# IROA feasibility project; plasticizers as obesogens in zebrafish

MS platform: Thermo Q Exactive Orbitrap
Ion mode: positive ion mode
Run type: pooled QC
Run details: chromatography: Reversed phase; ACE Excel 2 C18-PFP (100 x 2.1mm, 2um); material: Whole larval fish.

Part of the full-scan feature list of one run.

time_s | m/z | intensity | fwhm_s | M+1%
165 | 169.061 | 1.4e5 | 4 | 9
173 | 139.050 | 1.2e6 | 5 | 6
173 | 121.040 | 3.0e5 | 4 | 8
173 | 102.034 | 3.4e5 | 31 | -
173 | 114.055 | 3.2e5 | 4 | 7
174 | 221.095 | 1.4e5 | 4 | -
176 | 294.155 | 3.8e5 | 5 | 13
176 | 129.066 | 9.8e5 | 4 | 5
180 | 161.136 | 6.4e5 | 7 | 6
181 | 150.014 | 1.3e5 | 63 | -
183 | 162.058 | 7.0e5 | 5 | -
184 | 156.065 | 1.5e5 | 5 | 9
184 | 116.107 | 2.1e5 | 7 | 7
185 | 153.041 | 3.0e5 | 4 | 5
186 | 103.039 | 1.5e5 | 5 | -
188 | 153.052 | 2.9e5 | 6 | 6
188 | 113.060 | 2.4e5 | 7 | 4
189 | 181.035 | 1.2e6 | 5 | 7
189 | 169.036 | 4.0e5 | 4 | 6
189 | 200.128 | 1.4e5 | 6 | 11
190 | 143.996 | 1.3e6 | 60 | -
191 | 159.969 | 1.3e6 | 59 | -
198 | 83.022 | 4.0e5 | 47 | -
198 | 162.058 | 3.5e5 | 5 | -
198 | 145.032 | 2.1e5 | 4 | 7
198 | 120.981 | 1.4e5 | 60 | -
198 | 148.976 | 2.8e5 | 60 | -
201 | 171.149 | 2.7e5 | 487 | 11
201 | 160.096 | 2.0e5 | 5 | -
201 | 84.960 | 9.7e5 | 67 | 1
201 | 171.075 | 6.8e5 | 5 | -
201 | 385.136 | 2.1e5 | 4 | 24
201 | 226.045 | 1.5e5 | 5 | -
202 | 83.061 | 9.0e5 | 7 | -
202 | 119.049 | 7.5e5 | 5 | -
202 | 220.037 | 5.2e5 | 5 | -
202 | 142.095 | 4.0e5 | 5 | -
202 | 210.083 | 3.7e5 | 4 | -
202 | 363.155 | 2.7e5 | 4 | 21
202 | 107.049 | 2.6e5 | 5 | 13
202 | 233.149 | 1.4e5 | 4 | -
202 | 79.520 | 1.4e5 | 2 | -
202 | 101.528 | 1.4e5 | 60 | -
202 | 266.032 | 3.5e5 | 6 | 15
202 | 147.044 | 6.3e5 | 5 | 11
203 | 260.160 | 1.6e5 | 4 | -
204 | 168.063 | 4.8e5 | 4 | 7
204 | 173.092 | 1.7e5 | 10 | -
204 | 146.081 | 2.6e5 | 7 | -
205 | 100.033 | 3.2e5 | 58 | -
210 | 160.108 | 2.7e5 | 5 | -
213 | 84.960 | 5.4e5 | 2 | -
213 | 156.042 | 4.2e5 | 87 | -
213 | 113.551 | 1.6e5 | 8 | -
213 | 122.556 | 2.9e5 | 7 | -
214 | 83.061 | 5.0e5 | 6 | 6
214 | 124.566 | 3.3e5 | 5 | -
214 | 154.080 | 3.2e5 | 5 | 13
214 | 173.066 | 2.3e5 | 7 | 16
214 | 253.139 | 2.1e5 | 4 | 15
214 | 206.018 | 1.4e5 | 6 | -
214 | 309.100 | 6.7e5 | 4 | 17
214 | 70.073 | 2.9e5 | 4 | -
214 | 145.079 | 2.1e5 | 5 | -
214 | 190.046 | 2.0e5 | 7 | 16
214 | 122.118 | 7.9e5 | 6 | 6
214 | 83.022 | 3.5e5 | 2 | -
214 | 92.536 | 3.1e5 | 7 | -
214 | 165.124 | 1.6e5 | 6 | -
214 | 178.102 | 2.1e5 | 4 | 16
214 | 357.174 | 1.5e5 | 3 | 19
215 | 144.577 | 1.4e6 | 6 | -
215 | 133.571 | 8.9e5 | 5 | 1
215 | 263.094 | 3.5e5 | 4 | -
215 | 233.132 | 2.1e5 | 4 | 13
215 | 97.991 | 1.6e5 | 10 | -
215 | 153.583 | 1.4e5 | 5 | -
215 | 337.116 | 1.4e5 | 4 | 20
215 | 208.045 | 1.4e5 | 7 | -
215 | 207.054 | 7.4e5 | 7 | -
215 | 277.150 | 2.4e5 | 4 | -
215 | 102.043 | 1.8e5 | 8 | -
215 | 262.086 | 1.7e5 | 5 | -
215 | 161.049 | 1.4e5 | 6 | -
215 | 249.076 | 2.1e5 | 6 | -
215 | 230.070 | 1.6e5 | 7 | -
215 | 143.038 | 1.5e5 | 6 | -
215 | 169.047 | 3.1e5 | 5 | -
216 | 147.065 | 1.9e5 | 5 | -
216 | 111.048 | 3.7e5 | 8 | -
217 | 263.106 | 1.8e5 | 6 | 13
219 | 282.119 | 6.0e5 | 6 | -
220 | 101.060 | 3.8e5 | 7 | 6
221 | 129.055 | 4.1e5 | 5 | 6
223 | 144.065 | 1.4e5 | 5 | 7
224 | 159.112 | 2.2e5 | 6 | 9
227 | 221.092 | 2.0e5 | 5 | 14
240 | 141.052 | 1.1e6 | 5 | 5
240 | 119.070 | 2.2e5 | 5 | 4
240 | 120.039 | 2.1e5 | 5 | -
240 | 108.531 | 1.4e5 | 5 | -
241 | 262.038 | 3.1e5 | 5 | -
243 | 153.052 | 2.4e5 | 5 | 6
249 | 99.044 | 2.4e5 | 6 | 6
249 | 139.037 | 1.8e5 | 5 | 6
250 | 102.034 | 3.8e5 | 47 | -
252 | 173.078 | 4.2e5 | 6 | -
252 | 151.096 | 1.6e5 | 5 | 8
258 | 145.049 | 2.5e5 | 6 | 7
269 | 203.139 | 2.4e5 | 7 | 11
276 | 177.102 | 4.1e5 | 10 | 9
277 | 115.039 | 7.5e5 | 6 | 6
277 | 155.031 | 2.6e5 | 6 | -
277 | 87.044 | 1.8e5 | 6 | -
277 | 124.526 | 2.2e5 | 6 | -
277 | 115.520 | 1.5e5 | 6 | -
282 | 83.022 | 4.3e5 | 84 | -
286 | 159.969 | 1.4e6 | 140 | -
286 | 128.019 | 4.5e5 | 133 | -
293 | 122.058 | 9.3e5 | 12 | 6
296 | 226.104 | 4.9e5 | 10 | 10
296 | 175.048 | 5.1e5 | 10 | -
297 | 204.107 | 1.5e5 | 10 | -
298 | 84.960 | 9.9e5 | 124 | -
301 | 116.966 | 1.5e5 | 123 | -
303 | 160.096 | 1.3e5 | 9 | -
311 | 164.074 | 1.5e5 | 7 | 8
311 | 139.982 | 9.0e5 | 140 | -
314 | 148.976 | 3.1e5 | 157 | -
314 | 143.996 | 1.4e6 | 152 | -
314 | 102.970 | 5.9e5 | 120 | -
316 | 175.048 | 1.2e6 | 12 | 8
316 | 153.066 | 6.9e5 | 12 | -
317 | 191.022 | 1.6e5 | 13 | -
318 | 189.123 | 3.3e5 | 7 | -
321 | 120.981 | 1.8e5 | 117 | -
328 | 203.139 | 1.5e5 | 7 | 10
329 | 184.060 | 2.0e5 | 6 | -
337 | 152.071 | 4.6e5 | 7 | 7
338 | 184.985 | 2.4e5 | 159 | -
340 | 117.536 | 1.4e5 | 6 | -
344 | 182.985 | 1.3e6 | 158 | -
344 | 151.035 | 1.7e5 | 71 | -
346 | 120.024 | 1.6e5 | 159 | -
346 | 169.097 | 2.7e5 | 6 | 6
348 | 158.003 | 1.9e5 | 203 | -
348 | 150.014 | 1.5e5 | 157 | -
351 | 247.128 | 3.4e5 | 5 | 11
353 | 221.033 | 1.3e5 | 5 | 7
353 | 117.536 | 2.2e5 | 5 | -
354 | 129.044 | 6.9e5 | 5 | -
354 | 120.039 | 1.8e5 | 5 | -
354 | 203.022 | 1.4e5 | 5 | -
354 | 73.065 | 1.6e5 | 5 | -
356 | 248.148 | 2.2e5 | 3 | 14
358 | 90.055 | 5.3e5 | 38 | -
359 | 257.112 | 1.5e5 | 3 | 15
360 | 83.022 | 1.4e5 | 14 | -
361 | 189.123 | 5.0e5 | 3 | 8
362 | 127.050 | 1.7e5 | 3 | -
362 | 200.128 | 1.8e5 | 3 | 12
363 | 202.179 | 2.2e5 | 2 | 12
365 | 137.045 | 8.4e5 | 2 | 5
365 | 269.087 | 3.5e5 | 2 | 12
365 | 125.071 | 2.1e5 | 3 | 7
365 | 116.546 | 1.7e5 | 3 | -
365 | 291.069 | 1.5e5 | 3 | 11
366 | 217.154 | 1.9e5 | 3 | 14
367 | 223.105 | 1.5e5 | 3 | 9
369 | 171.112 | 3.9e5 | 4 | 8
369 | 248.148 | 1.9e5 | 2 | 12
369 | 144.102 | 1.9e5 | 4 | -
369 | 251.105 | 1.7e5 | 3 | 11
369 | 170.081 | 1.3e5 | 3 | -
370 | 171.065 | 2.6e5 | 3 | 9
370 | 143.534 | 1.6e5 | 3 | -
371 | 125.060 | 2.4e5 | 3 | 9
371 | 183.062 | 1.9e5 | 3 | 7
372 | 183.051 | 5.7e5 | 3 | 7
372 | 81.521 | 1.0e6 | 23 | -
373 | 92.522 | 2.7e5 | 38 | -
373 | 162.998 | 5.2e5 | 118 | -
374 | 101.528 | 1.6e5 | 153 | -
374 | 131.081 | 3.4e5 | 43 | -
374 | 185.080 | 1.5e5 | 2 | -
375 | 79.520 | 1.4e5 | 2 | -
375 | 180.101 | 2.0e5 | 2 | -
375 | 84.064 | 1.8e5 | 6 | -
375 | 92.522 | 2.3e5 | 1 | -
375 | 143.534 | 1.8e5 | 3 | -
375 | 211.057 | 5.6e5 | 2 | -
375 | 250.039 | 4.7e5 | 4 | -
375 | 171.064 | 3.2e5 | 3 | -
375 | 155.080 | 2.5e5 | 3 | -
375 | 241.155 | 7.6e5 | 4 | 18
375 | 77.038 | 6.2e5 | 3 | -
375 | 91.054 | 4.6e5 | 3 | -
375 | 210.051 | 2.5e5 | 3 | -
375 | 121.078 | 2.0e5 | 4 | -
375 | 109.074 | 1.8e5 | 3 | -
375 | 148.076 | 1.7e5 | 3 | -
375 | 331.164 | 1.3e5 | 2 | -
376 | 107.049 | 7.4e5 | 3 | 14
376 | 194.089 | 4.3e5 | 3 | -
376 | 125.098 | 1.6e5 | 3 | -
376 | 171.103 | 1.3e6 | 3 | -
376 | 70.013 | 1.0e6 | 98 | -
376 | 263.106 | 4.8e5 | 2 | -
376 | 204.042 | 2.9e5 | 3 | -
376 | 104.062 | 2.1e5 | 3 | -
376 | 169.094 | 2.0e5 | 3 | -
376 | 85.076 | 1.4e5 | 2 | -
376 | 174.110 | 1.4e5 | 3 | -
377 | 125.023 | 2.3e5 | 2 | -
377 | 143.040 | 1.4e5 | 101 | -
377 | 166.032 | 8.8e5 | 1 | 9
377 | 120.048 | 1.7e5 | 1 | -
378 | 111.039 | 6.1e5 | 7 | -
378 | 186.956 | 1.3e5 | 241 | -
378 | 102.128 | 4.9e5 | 9 | 9
378 | 158.961 | 9.7e5 | 163 | 2
378 | 113.964 | 3.6e5 | 98 | -
379 | 293.074 | 1.8e5 | 2 | 13
379 | 192.533 | 2.2e5 | 2 | 16
379 | 90.055 | 4.5e5 | 23 | 3
379 | 328.103 | 3.9e5 | 3 | 17
379 | 183.528 | 3.4e5 | 2 | 17
379 | 345.128 | 3.2e5 | 3 | 15
379 | 350.085 | 1.8e5 | 3 | 15
380 | 118.123 | 1.8e5 | 5 | -
381 | 169.097 | 8.2e5 | 2 | 7
383 | 153.038 | 1.5e5 | 2 | -
384 | 161.597 | 7.0e5 | 2 | 16
384 | 148.977 | 2.3e5 | 83 | -
384 | 176.972 | 1.6e5 | 81 | -
384 | 212.091 | 4.0e5 | 2 | 10
385 | 181.094 | 3.1e5 | 2 | 7
386 | 152.128 | 2.6e5 | 4 | 7
387 | 117.091 | 3.0e5 | 2 | -
387 | 135.101 | 2.8e5 | 4 | 7
387 | 158.086 | 1.6e5 | 4 | -
387 | 144.102 | 6.2e5 | 2 | 8
389 | 146.117 | 4.4e5 | 3 | 7
389 | 116.546 | 3.4e5 | 4 | -
389 | 171.064 | 1.9e5 | 6 | 12
390 | 219.133 | 4.1e5 | 3 | 9
390 | 219.079 | 3.5e5 | 4 | 8
390 | 185.627 | 3.1e5 | 4 | -
390 | 184.040 | 1.9e5 | 3 | 11
391 | 192.065 | 9.5e5 | 2 | 10
391 | 136.076 | 2.8e5 | 3 | 8
391 | 229.639 | 3.3e5 | 4 | 24
391 | 123.080 | 1.5e5 | 9 | -
392 | 202.144 | 1.5e5 | 2 | 11
392 | 254.160 | 1.4e5 | 2 | 12
392 | 170.045 | 6.6e5 | 2 | 7
392 | 193.047 | 5.6e5 | 2 | 8
392 | 188.091 | 3.0e5 | 2 | 11
392 | 206.139 | 1.5e5 | 2 | 10
392 | 228.120 | 1.5e5 | 2 | -
393 | 216.123 | 1.8e5 | 3 | 12
394 | 285.082 | 1.4e5 | 2 | 11
394 | 230.450 | 1.5e5 | 2 | 29
395 | 187.094 | 5.4e5 | 2 | 6
395 | 165.113 | 1.4e5 | 2 | -
396 | 171.112 | 6.6e5 | 3 | 9
396 | 144.102 | 3.7e5 | 3 | 7
397 | 152.071 | 2.6e5 | 3 | 8
397 | 107.541 | 4.0e5 | 2 | -
397 | 242.099 | 1.5e5 | 2 | 11
397 | 139.073 | 1.4e6 | 2 | 6
397 | 119.049 | 6.1e5 | 2 | -
397 | 99.080 | 5.6e5 | 2 | 8
397 | 116.546 | 3.9e5 | 2 | -
397 | 128.054 | 3.3e5 | 2 | -
397 | 150.049 | 2.4e5 | 2 | 10
398 | 158.081 | 1.2e6 | 7 | 8
398 | 127.075 | 1.0e6 | 2 | 6
398 | 145.086 | 4.4e5 | 2 | 7
398 | 162.112 | 2.4e5 | 2 | 9
398 | 167.068 | 7.7e5 | 2 | 7
398 | 180.063 | 2.0e5 | 8 | 8
398 | 246.144 | 1.5e5 | 3 | 11
398 | 124.087 | 1.5e5 | 73 | 8
398 | 194.118 | 9.9e5 | 12 | -
399 | 195.122 | 1.4e6 | 2 | 8
399 | 240.179 | 2.9e5 | 2 | 11
400 | 134.045 | 2.7e5 | 3 | 5
400 | 276.144 | 2.3e5 | 2 | 13
400 | 221.092 | 2.0e5 | 2 | 12
401 | 160.096 | 1.8e5 | 3 | 8
402 | 262.165 | 3.5e5 | 2 | 13
404 | 240.119 | 2.0e5 | 2 | 13
404 | 151.061 | 2.4e5 | 2 | 8
404 | 283.104 | 1.8e5 | 2 | 11
404 | 305.085 | 2.8e5 | 2 | 12
404 | 227.102 | 1.8e5 | 3 | 11
404 | 146.117 | 1.1e6 | 3 | 8
405 | 367.149 | 2.2e5 | 2 | 20
405 | 147.076 | 1.6e5 | 2 | -
405 | 202.144 | 3.3e5 | 2 | 11
406 | 173.129 | 2.5e5 | 2 | 10
406 | 101.071 | 2.3e5 | 81 | -
406 | 240.102 | 5.9e5 | 2 | 19
406 | 262.083 | 2.5e5 | 2 | 16
406 | 247.128 | 1.6e5 | 2 | 10
407 | 97.515 | 1.4e5 | 84 | -
407 | 233.126 | 6.1e5 | 2 | 25
408 | 177.112 | 3.1e5 | 2 | 11
408 | 199.094 | 1.7e5 | 2 | 8
408 | 141.091 | 5.7e5 | 2 | 7
408 | 159.102 | 2.9e5 | 2 | 10
408 | 127.047 | 2.6e5 | 2 | -
408 | 260.149 | 2.4e5 | 2 | 15
408 | 128.547 | 1.5e5 | 2 | -
409 | 286.103 | 1.8e5 | 2 | 14
409 | 154.061 | 1.8e5 | 2 | -
409 | 135.102 | 8.7e5 | 2 | 7
409 | 157.083 | 8.1e5 | 2 | 5
409 | 237.158 | 2.6e5 | 2 | 27
410 | 189.123 | 5.1e5 | 2 | 9
410 | 140.036 | 1.4e6 | 2 | -
410 | 178.038 | 2.9e5 | 2 | 17
410 | 247.128 | 1.4e5 | 2 | -
410 | 83.061 | 9.1e5 | 3 | -
410 | 137.534 | 7.1e5 | 2 | -
410 | 123.044 | 6.7e5 | 2 | 9
410 | 204.122 | 4.8e5 | 2 | 9
410 | 238.038 | 2.4e5 | 2 | 11
410 | 119.523 | 2.1e5 | 2 | -
410 | 129.030 | 2.0e5 | 2 | -
410 | 140.538 | 1.9e5 | 2 | -
410 | 195.076 | 1.5e5 | 2 | 10
410 | 233.149 | 4.6e5 | 2 | 10
411 | 152.070 | 4.2e5 | 2 | 9
411 | 231.170 | 1.4e5 | 2 | 13
411 | 138.092 | 5.8e5 | 2 | 9
412 | 232.027 | 6.8e5 | 2 | 8
412 | 228.135 | 1.5e5 | 2 | 27
412 | 189.102 | 1.9e5 | 2 | -
413 | 221.092 | 3.9e5 | 2 | 11
413 | 89.507 | 2.1e5 | 51 | -
414 | 145.035 | 3.7e5 | 155 | -
414 | 111.044 | 2.7e5 | 2 | 6
414 | 180.102 | 2.4e5 | 2 | 10
414 | 210.113 | 1.4e5 | 8 | 15
415 | 129.055 | 1.9e5 | 3 | 7
415 | 213.098 | 1.4e5 | 2 | -
415 | 203.091 | 7.7e5 | 2 | 10
415 | 225.072 | 6.9e5 | 2 | 12
415 | 141.536 | 5.7e5 | 2 | -
415 | 220.118 | 4.6e5 | 2 | 10
415 | 167.070 | 1.4e5 | 2 | 11
416 | 150.541 | 3.6e5 | 2 | 9
416 | 149.059 | 2.7e5 | 2 | 9
416 | 170.118 | 1.6e5 | 2 | 10
416 | 248.148 | 1.5e5 | 2 | 14
417 | 183.099 | 2.4e5 | 2 | 8
417 | 143.106 | 2.3e5 | 2 | 9
417 | 295.006 | 1.6e5 | 3 | 14
417 | 127.075 | 2.5e5 | 2 | 8
417 | 159.065 | 1.8e5 | 2 | 10
418 | 173.129 | 4.2e5 | 2 | 8
418 | 231.133 | 3.7e5 | 2 | 9
418 | 173.081 | 2.9e5 | 2 | 9
418 | 155.070 | 2.0e5 | 2 | 7
418 | 191.091 | 1.8e5 | 2 | 9
418 | 135.536 | 1.4e5 | 2 | -
418 | 230.186 | 2.8e5 | 2 | 12
418 | 157.086 | 1.9e5 | 2 | 8
419 | 311.123 | 2.2e5 | 2 | 14
419 | 160.096 | 7.8e5 | 3 | 8
419 | 189.102 | 4.8e5 | 2 | 12
420 | 151.040 | 8.2e5 | 2 | 15
420 | 261.011 | 7.0e5 | 1 | 7
420 | 148.537 | 4.1e5 | 2 | -
420 | 182.069 | 2.6e5 | 2 | -
420 | 139.532 | 2.0e5 | 2 | -
420 | 241.072 | 1.5e5 | 1 | -
420 | 271.041 | 1.0e6 | 2 | 11
420 | 261.143 | 1.5e5 | 2 | 15
420 | 90.976 | 1.5e5 | 12 | -
420 | 159.026 | 1.4e5 | 2 | -
421 | 195.113 | 1.0e6 | 2 | 11
421 | 130.065 | 1.7e5 | 5 | -
422 | 231.170 | 7.5e5 | 2 | 12
422 | 129.055 | 1.1e6 | 2 | 7
422 | 111.044 | 1.0e6 | 2 | 7
422 | 122.528 | 8.7e5 | 2 | -
422 | 169.047 | 2.9e5 | 2 | 7
423 | 134.036 | 8.3e5 | 2 | -
423 | 101.060 | 4.8e5 | 2 | -
423 | 147.065 | 3.3e5 | 2 | 7
423 | 131.534 | 1.8e5 | 2 | -
423 | 185.080 | 1.4e6 | 4 | 10
423 | 312.129 | 1.6e5 | 2 | 13
423 | 134.044 | 2.0e5 | 2 | -
424 | 174.053 | 8.7e5 | 2 | 9
424 | 178.123 | 3.4e5 | 6 | -
424 | 125.031 | 2.2e5 | 2 | -
